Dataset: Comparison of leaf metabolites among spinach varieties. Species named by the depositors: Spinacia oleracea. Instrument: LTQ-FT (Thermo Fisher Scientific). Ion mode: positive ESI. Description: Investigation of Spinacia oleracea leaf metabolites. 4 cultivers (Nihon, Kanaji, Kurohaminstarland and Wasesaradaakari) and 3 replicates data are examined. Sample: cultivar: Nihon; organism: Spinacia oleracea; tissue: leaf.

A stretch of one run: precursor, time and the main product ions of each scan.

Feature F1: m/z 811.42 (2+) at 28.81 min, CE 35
m/z | Abund
1223.59 | 3.3
1222.56 | 5.9
1166.54 | 3.8
1165.50 | 12.1
1164.43 | 6.4
1066.40 | 6.2
1065.55 | 4.0
995.38 | 5.2
802.16 | 3.4
793.49 | 6.6
788.46 | 18.5
736.97 | 100.0
728.10 | 5.9
723.40 | 2.9
722.71 | 11.6
681.34 | 3.7
680.35 | 44.3
666.25 | 13.0

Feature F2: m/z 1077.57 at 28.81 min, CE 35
m/z | Abund
1060.00 | 51.4
946.73 | 50.1
849.32 | 18.8
828.92 | 29.0
724.23 | 100.0
442.55 | 26.1

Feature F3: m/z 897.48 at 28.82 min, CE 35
m/z | Abund
883.62 | 38.8
879.32 | 24.9
869.60 | 70.0
865.22 | 7.0
861.55 | 23.2
832.06 | 82.8
831.15 | 20.6
769.33 | 100.0
755.02 | 17.5
674.42 | 4.6
585.49 | 17.8
530.74 | 30.8
500.44 | 21.4
475.45 | 16.4
362.19 | 7.1

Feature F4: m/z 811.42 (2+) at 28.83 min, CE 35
m/z | Abund
1222.53 | 8.6
1221.51 | 4.6
1166.57 | 7.3
1165.50 | 23.9
1164.44 | 9.4
1066.48 | 6.5
1065.39 | 4.3
995.40 | 4.9
793.53 | 13.5
788.45 | 26.4
737.41 | 25.9
736.76 | 100.0
727.99 | 5.8
722.93 | 17.3
680.99 | 15.9
680.23 | 58.4
666.95 | 5.4
666.19 | 18.8

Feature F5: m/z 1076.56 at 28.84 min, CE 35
m/z | Abund
1058.48 | 20.6
1033.69 | 100.0
978.58 | 14.4
676.14 | 48.7

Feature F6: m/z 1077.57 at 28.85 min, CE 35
m/z | Abund
1051.91 | 100.0
988.29 | 25.6
964.67 | 65.8
772.44 | 39.9
641.28 | 13.5
376.06 | 49.8

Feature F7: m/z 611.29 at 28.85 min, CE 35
m/z | Abund
579.31 | 39.7
578.21 | 7.8
450.26 | 100.0
449.23 | 73.9
448.42 | 31.6
438.25 | 12.0
437.19 | 6.8
436.20 | 6.6
399.27 | 89.7
398.24 | 74.7
397.21 | 32.2
370.24 | 8.1
369.21 | 7.2
367.31 | 7.5
366.26 | 9.3
365.25 | 9.5
196.25 | 7.0
195.34 | 9.5

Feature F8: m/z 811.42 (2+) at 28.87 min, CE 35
m/z | Abund
1223.56 | 4.2
1222.57 | 12.0
1221.62 | 4.6
1166.54 | 8.1
1165.58 | 17.8
1164.63 | 11.7
1066.48 | 8.9
995.52 | 5.5
793.68 | 10.9
788.43 | 22.4
737.42 | 44.8
736.73 | 100.0
728.52 | 5.3
722.93 | 24.1
681.38 | 4.8
680.37 | 76.6
666.92 | 4.6
666.23 | 18.4

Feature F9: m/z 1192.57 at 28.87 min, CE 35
m/z | Abund
1163.46 | 100.0
1101.62 | 64.5
1030.43 | 18.5
989.63 | 89.6
900.85 | 25.4

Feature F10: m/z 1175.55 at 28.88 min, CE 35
m/z | Abund
1157.72 | 14.4
1110.72 | 100.0
1092.52 | 60.4
1081.55 | 71.7
949.14 | 29.7
932.50 | 38.9
487.32 | 24.1

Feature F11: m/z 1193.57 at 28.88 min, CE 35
m/z | Abund
1149.69 | 30.4
1127.85 | 100.0
1103.28 | 17.7
1011.14 | 27.2
763.79 | 50.0
731.44 | 32.4

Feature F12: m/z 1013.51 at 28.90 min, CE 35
m/z | Abund
958.98 | 36.3
950.05 | 34.5
851.13 | 100.0
688.32 | 39.5

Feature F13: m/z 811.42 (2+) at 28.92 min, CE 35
m/z | Abund
1222.56 | 10.1
1166.51 | 6.0
1165.51 | 16.8
1164.54 | 9.6
1066.50 | 8.1
1065.46 | 4.0
995.41 | 3.9
801.93 | 3.6
793.66 | 10.3
788.40 | 21.7
737.45 | 29.2
736.77 | 100.0
728.04 | 7.8
723.05 | 14.7
722.40 | 2.6
680.94 | 13.5
680.22 | 48.9
666.38 | 14.3

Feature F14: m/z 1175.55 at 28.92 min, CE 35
m/z | Abund
1081.43 | 100.0
876.56 | 53.5
463.19 | 27.5

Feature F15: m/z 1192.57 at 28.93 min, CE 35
m/z | Abund
1102.97 | 12.9
1010.53 | 100.0
945.97 | 79.9
899.99 | 44.1
568.55 | 12.9

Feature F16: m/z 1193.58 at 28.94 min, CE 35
m/z | Abund
1175.34 | 52.8
1087.91 | 22.4
1087.08 | 28.3
1085.31 | 68.1
1027.81 | 100.0
1024.12 | 28.8
1019.40 | 24.3

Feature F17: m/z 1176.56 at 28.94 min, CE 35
m/z | Abund
1140.29 | 22.7
1131.80 | 35.5
1082.27 | 96.6
835.44 | 40.8
777.96 | 100.0

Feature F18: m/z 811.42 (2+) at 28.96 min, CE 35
m/z | Abund
1222.56 | 8.8
1166.53 | 6.1
1165.54 | 18.5
1164.68 | 11.6
1066.41 | 5.7
1065.49 | 4.5
794.18 | 6.0
793.36 | 9.4
789.02 | 5.7
788.36 | 13.7
737.46 | 32.1
736.75 | 100.0
727.79 | 5.4
723.46 | 5.6
722.80 | 12.6
680.96 | 15.3
680.21 | 49.0
666.26 | 13.0

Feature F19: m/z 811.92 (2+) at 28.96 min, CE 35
m/z | Abund
1223.61 | 6.1
1166.55 | 16.0
1165.51 | 10.7
1164.51 | 6.1
1067.47 | 6.4
1066.47 | 6.2
794.04 | 10.1
789.44 | 11.6
788.80 | 20.3
737.48 | 100.0
736.76 | 40.6
723.43 | 15.6
722.67 | 7.9
681.39 | 11.5
680.67 | 63.2
679.74 | 6.6
666.94 | 14.9
666.13 | 7.1

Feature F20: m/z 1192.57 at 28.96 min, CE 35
m/z | Abund
1115.64 | 9.5
1114.64 | 19.7
1111.95 | 100.0
1073.36 | 27.7
1044.10 | 85.3
1012.60 | 12.7
943.87 | 47.5
882.61 | 7.8
460.23 | 31.0

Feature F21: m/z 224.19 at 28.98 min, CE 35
m/z | Abund
208.07 | 82.9
207.21 | 100.0
206.37 | 22.7
203.12 | 4.6
202.48 | 3.8
199.05 | 9.2
198.34 | 6.0
197.27 | 11.8
196.27 | 4.8
192.82 | 6.9
183.07 | 33.3
179.16 | 7.6
178.11 | 17.6
175.33 | 2.8
165.32 | 20.6
160.11 | 6.0
154.06 | 3.9
153.16 | 8.9

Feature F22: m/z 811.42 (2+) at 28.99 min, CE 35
m/z | Abund
1222.58 | 6.4
1166.55 | 5.6
1165.46 | 16.5
1164.47 | 5.9
1066.54 | 6.1
1065.47 | 3.5
995.48 | 3.3
793.64 | 8.8
789.10 | 4.5
788.35 | 16.7
737.96 | 5.0
736.89 | 100.0
728.46 | 4.1
722.77 | 12.7
680.97 | 13.3
680.22 | 37.4
667.01 | 3.9
666.16 | 10.7

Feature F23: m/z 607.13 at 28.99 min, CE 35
m/z | Abund
395.15 | 29.8
363.32 | 2.8
359.04 | 100.0

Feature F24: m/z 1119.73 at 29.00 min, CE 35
m/z | Abund
1017.30 | 33.5
985.64 | 39.0
711.30 | 100.0
677.52 | 83.7
339.18 | 49.1

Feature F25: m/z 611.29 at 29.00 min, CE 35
m/z | Abund
579.25 | 42.4
578.31 | 9.5
450.26 | 100.0
449.27 | 87.7
448.20 | 24.0
438.15 | 17.8
437.20 | 11.6
399.23 | 83.2
398.22 | 71.1
397.19 | 38.8
370.20 | 7.6
369.39 | 7.0
368.32 | 8.5
367.25 | 8.0
366.26 | 10.8
365.22 | 9.9
196.14 | 10.2
195.07 | 13.1

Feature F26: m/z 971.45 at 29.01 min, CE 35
m/z | Abund
957.68 | 40.6
952.45 | 33.8
950.91 | 100.0
938.44 | 86.7
917.71 | 26.9
905.45 | 13.8
879.52 | 37.3
872.97 | 42.9
872.13 | 14.3
832.34 | 15.1
788.71 | 33.1
785.60 | 24.8
781.56 | 14.4
764.58 | 27.5
631.31 | 23.0
557.57 | 27.2
528.21 | 15.2
510.46 | 14.6

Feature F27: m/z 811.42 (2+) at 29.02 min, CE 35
m/z | Abund
1222.53 | 8.0
1166.60 | 3.7
1165.50 | 15.7
1164.47 | 6.6
1066.47 | 6.6
1065.48 | 4.8
793.70 | 7.2
788.91 | 5.3
788.30 | 16.3
737.86 | 3.0
736.90 | 100.0
728.07 | 5.4
723.61 | 4.7
722.85 | 12.5
681.48 | 3.2
680.36 | 50.1
666.87 | 3.2
666.22 | 11.7

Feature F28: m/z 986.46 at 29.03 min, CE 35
m/z | Abund
963.65 | 16.5
960.46 | 100.0
946.23 | 2.7
944.31 | 18.4
915.05 | 2.3
904.23 | 16.2
824.61 | 11.0
806.16 | 5.9
795.38 | 4.0
743.42 | 31.4
583.43 | 6.7
453.24 | 54.4
425.14 | 24.9
407.33 | 28.5
365.21 | 16.5
311.20 | 18.7

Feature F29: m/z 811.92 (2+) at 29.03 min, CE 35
m/z | Abund
1223.54 | 6.8
1222.62 | 5.1
1166.59 | 13.6
1165.56 | 12.9
1164.52 | 4.6
1067.57 | 6.0
1066.50 | 5.0
995.48 | 5.0
794.12 | 10.9
788.96 | 23.9
737.43 | 100.0
736.65 | 31.6
728.24 | 5.8
723.49 | 14.5
722.77 | 6.5
680.93 | 40.9
680.17 | 28.6
666.64 | 13.5

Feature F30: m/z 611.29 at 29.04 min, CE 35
m/z | Abund
579.28 | 44.6
578.43 | 5.3
450.29 | 100.0
449.28 | 70.9
448.34 | 22.2
438.28 | 10.5
437.23 | 9.8
399.23 | 74.2
398.22 | 73.9
397.18 | 34.4
370.15 | 7.4
369.20 | 8.8
368.11 | 6.4
367.24 | 10.1
366.19 | 8.6
236.10 | 6.3
196.14 | 8.5
195.18 | 13.0
